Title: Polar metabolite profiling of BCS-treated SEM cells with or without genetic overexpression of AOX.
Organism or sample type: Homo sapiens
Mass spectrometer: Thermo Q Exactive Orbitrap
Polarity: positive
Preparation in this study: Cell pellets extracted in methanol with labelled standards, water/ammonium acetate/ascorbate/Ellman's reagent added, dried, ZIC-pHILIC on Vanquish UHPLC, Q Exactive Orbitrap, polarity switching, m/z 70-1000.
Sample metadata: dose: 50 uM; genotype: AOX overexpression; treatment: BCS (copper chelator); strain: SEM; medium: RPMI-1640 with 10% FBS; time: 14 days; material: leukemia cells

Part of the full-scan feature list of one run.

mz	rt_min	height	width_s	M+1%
399.248	1.86	1.9e6	10	-
87.623	1.86	1.8e6	10	-
704.516	1.86	1.8e6	10	34
401.204	1.86	1.6e6	10	30
720.582	1.86	1.5e6	16	56
720.547	1.86	1.4e6	13	41
352.319	1.86	1.2e6	10	34
690.534	1.86	9.9e5	7	43
87.734	1.86	8.9e5	15	-
321.240	1.86	7.5e5	10	-
393.284	1.89	3.3e7	9	22
360.178	1.89	1.3e7	10	26
718.567	1.89	3.5e6	15	46
352.158	1.89	1.8e6	9	14
475.085	1.89	1.8e6	12	29
800.608	1.89	1.5e6	15	52
78.173	1.89	9.3e5	7	-
388.210	1.89	8.1e5	12	-
776.570	1.89	7.8e5	9	-
149.059	1.91	2.9e8	10	0
315.121	1.91	1.3e8	10	20
332.147	1.91	9.4e7	10	19
150.063	1.91	2.9e7	10	4
105.033	1.91	1.4e7	9	6
118.065	1.91	7.8e6	10	10
311.184	1.91	4.2e6	9	18
77.038	1.91	2.4e6	9	-
441.124	1.91	2.0e6	12	27
453.366	1.91	1.1e6	10	40
327.006	1.91	8.6e5	13	-
387.191	1.91	6.5e5	9	-
701.551	1.93	2.1e6	12	46
337.103	1.93	1.6e6	12	22
373.173	1.93	1.4e6	9	28
675.535	1.93	1.2e6	12	51
530.286	1.93	1.1e6	9	-
717.584	1.93	8.4e5	12	-
329.003	1.93	8.0e5	12	-
171.137	1.93	7.4e5	12	-
775.631	1.93	6.5e5	18	-
293.194	1.93	6.5e5	9	-
703.567	1.96	2.6e7	13	47
218.138	1.96	1.9e6	9	-
862.617	1.96	1.8e6	18	53
78.174	1.96	1.3e6	10	-
731.600	1.96	1.2e6	18	43
106.013	1.96	7.5e5	6	-
689.550	1.96	7.2e5	10	-
239.127	1.98	5.8e6	7	16
813.676	1.98	2.6e6	24	53
358.366	1.98	1.3e6	13	30
787.656	1.98	6.3e5	27	-
228.195	2.01	1.2e7	10	15
309.226	2.01	1.9e6	9	16
192.138	2.01	1.2e6	10	-
193.158	2.01	7.4e5	10	-
264.078	2.03	5.0e6	9	17
214.180	2.03	1.4e6	10	-
296.130	2.03	8.7e5	15	-
299.231	2.03	7.8e5	9	-
211.169	2.03	6.7e5	12	-
524.369	2.06	4.4e6	10	29
272.221	2.06	1.5e6	9	18
254.211	2.06	1.3e6	9	19
178.122	2.06	1.3e6	108	-
217.106	2.06	1.2e6	12	-
295.210	2.06	1.1e6	7	-
242.174	2.06	1.1e6	9	-
356.012	2.06	9.4e5	7	-
335.104	2.08	1.2e7	7	18
160.042	2.08	9.6e6	9	7
176.070	2.08	4.3e6	7	12
251.184	2.08	4.1e6	9	12
211.096	2.08	2.8e6	6	10
522.354	2.08	1.3e6	12	31
163.132	2.08	1.1e6	9	-
357.086	2.08	7.9e5	9	-
348.063	2.08	6.7e5	15	-
380.162	2.08	6.4e5	7	-
496.338	2.11	2.6e6	10	29
250.062	2.11	1.1e6	9	-
815.690	2.11	8.6e5	28	54
240.195	2.11	6.7e5	7	-
473.081	2.11	6.3e5	10	22
216.195	2.13	2.7e6	7	10
237.169	2.16	1.2e6	9	-
309.125	2.16	8.4e5	9	-
476.304	2.16	8.1e5	7	-
226.179	2.18	8.3e7	7	14
244.190	2.18	5.4e7	7	14
198.185	2.18	3.9e6	7	14
180.174	2.18	2.7e6	7	14
208.169	2.18	2.0e6	7	14
266.172	2.18	1.9e6	7	-
287.232	2.18	1.6e6	7	11
302.242	2.18	1.5e6	7	16
289.247	2.18	1.1e6	7	-
163.148	2.18	1.1e6	7	-
227.164	2.18	7.8e5	7	-
181.158	2.18	7.7e5	9	-
243.206	2.18	7.3e5	7	-
228.159	2.21	7.2e6	9	13
432.277	2.21	8.9e5	7	19
236.047	2.21	7.8e5	7	-
459.066	2.23	1.1e7	9	25
193.143	2.23	2.0e6	7	-
388.252	2.23	1.4e6	6	14
343.293	2.23	6.9e5	9	-
344.226	2.26	1.5e6	7	-
135.101	2.26	1.1e6	9	-
212.164	2.28	1.3e7	7	12
230.174	2.28	5.5e6	7	13
184.169	2.28	8.6e5	7	-
166.159	2.28	6.7e5	7	-
516.007	2.28	6.3e5	7	-
300.200	2.31	4.0e6	6	13
222.031	2.31	3.4e6	6	12
283.174	2.31	2.5e6	6	-
427.093	2.31	1.3e6	7	22
190.118	2.31	1.1e6	7	-
239.148	2.33	2.1e7	6	12
192.159	2.33	1.6e7	6	9
198.148	2.33	5.7e6	6	13
256.175	2.33	5.0e6	6	10
238.082	2.33	3.6e6	6	10
445.050	2.33	3.3e6	6	23
400.241	2.33	2.1e6	6	21
216.159	2.33	1.8e6	6	-
325.101	2.33	9.9e5	6	14
310.247	2.33	9.4e5	6	-
240.159	2.33	8.5e5	6	-
365.006	2.33	7.4e5	6	-
170.153	2.33	6.2e5	6	-
521.082	2.36	4.1e6	7	32
239.066	2.36	3.5e6	14	-
431.034	2.36	1.1e6	7	20
470.066	2.36	7.5e5	4	-
195.122	2.38	8.7e6	14	8
114.091	2.46	3.1e6	15	7
167.081	2.58	4.3e6	17	9
172.133	2.63	9.5e5	21	11
138.091	2.66	2.1e6	14	9
151.096	2.73	3.8e6	17	7
168.123	2.76	1.0e6	15	-
166.097	2.86	4.8e6	8	-
521.082	2.88	2.5e6	27	29
304.298	2.88	1.2e6	23	22
166.097	2.96	7.0e6	20	9
183.076	2.96	1.6e6	8	8
102.055	2.96	1.6e6	11	-
201.087	2.96	8.5e5	8	-
155.081	3.04	9.3e5	15	9
144.982	3.04	7.1e5	42	-
123.055	3.06	3.5e6	12	7
417.019	3.09	1.7e6	21	22
170.117	3.26	1.2e6	32	11
171.112	3.31	1.5e6	63	9
482.903	3.34	1.4e6	31	17
910.843	3.36	7.0e5	22	39
311.072	3.44	1.2e6	16	13
878.868	3.49	2.4e6	21	38
252.108	3.49	6.4e5	16	16
289.091	3.51	1.0e7	16	14
185.092	3.51	7.4e6	19	8
127.039	3.51	7.0e6	16	7
466.905	3.51	3.1e6	28	17
101.071	3.51	2.3e6	13	5
450.931	3.56	1.0e7	28	17
270.315	3.56	8.4e5	37	19
170.081	3.58	3.1e6	15	9
873.913	3.58	1.6e6	25	42
113.071	3.66	6.4e5	15	-
477.948	3.68	4.9e6	63	-
232.153	3.76	2.2e6	25	11
478.951	3.76	9.4e5	57	-
479.943	3.76	9.3e5	62	-
180.086	4.02	1.1e6	28	-
232.081	4.02	7.5e5	15	12
446.978	4.12	1.7e7	69	-
410.938	4.12	1.2e6	67	-
258.079	4.12	1.0e6	59	-
445.950	4.12	6.9e5	53	-
445.975	4.20	8.8e7	70	-
447.971	4.20	1.1e7	69	17
257.076	4.20	8.5e6	60	-
343.111	4.24	6.2e5	40	15
136.061	4.42	1.9e7	15	5
117.085	4.59	1.7e6	9	4
220.117	4.61	4.2e6	79	-
114.066	4.61	2.1e6	13	4
289.054	4.66	1.4e6	21	13
114.066	4.71	1.4e6	9	-
130.159	4.73	7.9e5	10	-
187.180	4.73	6.3e5	15	12
88.075	4.90	1.1e6	6	-
148.060	4.95	1.1e6	31	-
88.075	4.98	1.4e6	7	5
166.086	5.03	8.6e6	9	-
175.110	5.03	1.7e6	9	-
129.104	5.10	1.2e7	19	-
